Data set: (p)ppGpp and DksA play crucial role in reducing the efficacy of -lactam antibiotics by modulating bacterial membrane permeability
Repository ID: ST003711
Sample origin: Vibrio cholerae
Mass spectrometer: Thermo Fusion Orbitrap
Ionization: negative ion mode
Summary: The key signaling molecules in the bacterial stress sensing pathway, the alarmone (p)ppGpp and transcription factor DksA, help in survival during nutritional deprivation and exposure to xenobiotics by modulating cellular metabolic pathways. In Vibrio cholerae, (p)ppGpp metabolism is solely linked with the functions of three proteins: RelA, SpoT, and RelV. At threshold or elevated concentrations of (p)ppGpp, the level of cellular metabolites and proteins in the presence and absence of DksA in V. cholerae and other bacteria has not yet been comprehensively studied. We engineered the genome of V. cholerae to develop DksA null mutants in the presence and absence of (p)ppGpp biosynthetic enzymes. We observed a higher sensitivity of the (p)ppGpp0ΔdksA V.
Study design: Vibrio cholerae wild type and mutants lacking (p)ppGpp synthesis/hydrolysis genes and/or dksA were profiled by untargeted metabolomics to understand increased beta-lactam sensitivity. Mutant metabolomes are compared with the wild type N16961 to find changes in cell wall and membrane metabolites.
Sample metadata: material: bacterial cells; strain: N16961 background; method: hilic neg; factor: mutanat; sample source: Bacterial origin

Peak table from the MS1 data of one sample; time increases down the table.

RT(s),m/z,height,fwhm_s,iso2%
198,507.5812,8.0e3,35,-
198,639.5240,7.8e3,46,-
198,286.1775,7.8e3,7,-
198,452.9128,7.6e3,27,-
198,713.4564,7.6e3,41,-
198,623.5499,7.5e3,20,-
198,984.1140,6.6e3,48,-
198,621.5527,6.1e3,27,-
198,278.8616,5.9e3,34,-
198,215.0099,5.6e3,27,-
200,211.0014,4.0e4,11,-
200,282.2521,1.5e4,133,-
200,261.1246,1.2e4,7,-
200,687.9808,8.9e3,46,-
200,448.6141,8.5e3,41,-
200,416.9361,7.8e3,28,-
200,598.4771,7.6e3,48,-
200,509.5786,7.5e3,87,-
200,452.6086,6.2e3,23,-
200,93.0344,6.1e3,27,-
200,547.6202,5.6e3,20,-
200,182.9300,4.9e3,28,-
201,693.4715,9.8e3,9,-
201,711.4594,7.3e3,46,-
201,139.9754,7.2e3,106,-
201,136.8630,6.5e3,12,-
201,215.1289,4.8e3,12,-
201,270.7905,4.7e3,12,-
203,327.0949,1.0e4,9,-
203,199.0724,1.0e4,11,-
203,288.1567,9.3e3,12,-
203,695.4851,7.3e3,35,-
203,189.8614,7.2e3,21,-
203,697.4825,6.6e3,44,-
203,635.5299,6.5e3,11,-
203,212.0751,6.5e3,80,-
203,302.1724,5.8e3,9,-
203,172.1059,5.2e3,21,-
203,221.8425,5.0e3,14,-
203,564.8015,4.8e3,11,-
205,376.9830,1.1e4,30,-
205,637.5266,1.0e4,41,-
205,318.1673,8.6e3,16,-
205,397.0801,7.5e3,21,-
205,400.1979,7.1e3,9,-
205,236.9714,5.8e3,21,-
205,196.0616,5.8e3,18,-
205,596.4798,5.0e3,11,-
207,93.0456,4.9e4,12,-
207,256.0773,3.1e4,7,-
207,217.1194,2.6e4,14,-
207,673.4635,2.4e4,62,-
207,281.0992,1.8e4,7,-
207,686.9732,1.3e4,53,-
207,342.7259,8.2e3,76,-
207,269.0778,7.6e3,30,-
207,406.9495,7.6e3,73,-
207,193.8156,5.7e3,14,-
207,435.6460,4.8e3,12,-
207,504.6541,4.7e3,12,-
209,74.0246,3.6e4,12,-
209,672.4559,7.8e3,12,-
209,450.9156,7.3e3,27,-
209,488.8715,6.8e3,27,-
209,278.8222,6.1e3,7,-
209,399.0772,5.3e3,20,-
209,149.0242,4.8e3,25,-
209,344.7231,4.3e3,14,-
210,241.2174,3.2e4,151,-
210,341.0062,2.4e4,32,-
210,166.8363,7.8e3,23,-
210,493.6046,5.3e3,32,-
210,511.5761,4.7e3,23,-
212,219.9785,7.7e3,14,-
212,490.8686,7.6e3,27,-
212,215.0328,6.6e3,39,-
212,173.0455,5.3e3,9,-
212,141.0556,4.9e3,25,-
214,141.9236,2.5e4,113,-
214,139.0148,1.4e4,9,-
214,359.7160,1.4e4,94,-
214,343.0037,7.7e3,34,-
214,346.9283,7.5e3,103,-
214,351.0350,7.2e3,28,-
214,408.9466,6.2e3,32,-
216,152.9957,2.7e4,7,-
216,414.9389,1.1e4,30,-
216,116.0796,7.3e3,153,-
216,164.0352,6.7e3,11,-
216,118.0409,6.0e3,76,-
216,263.8896,4.9e3,23,-
216,356.7415,4.3e3,14,-
217,177.0920,1.2e4,130,-
217,103.0035,1.1e4,112,-
217,209.8535,7.4e3,87,-
217,705.5442,6.8e3,11,-
217,435.2697,6.4e3,53,-
217,145.1124,4.4e3,11,-
219,476.1424,9.3e3,9,-
219,365.0507,9.1e3,18,-
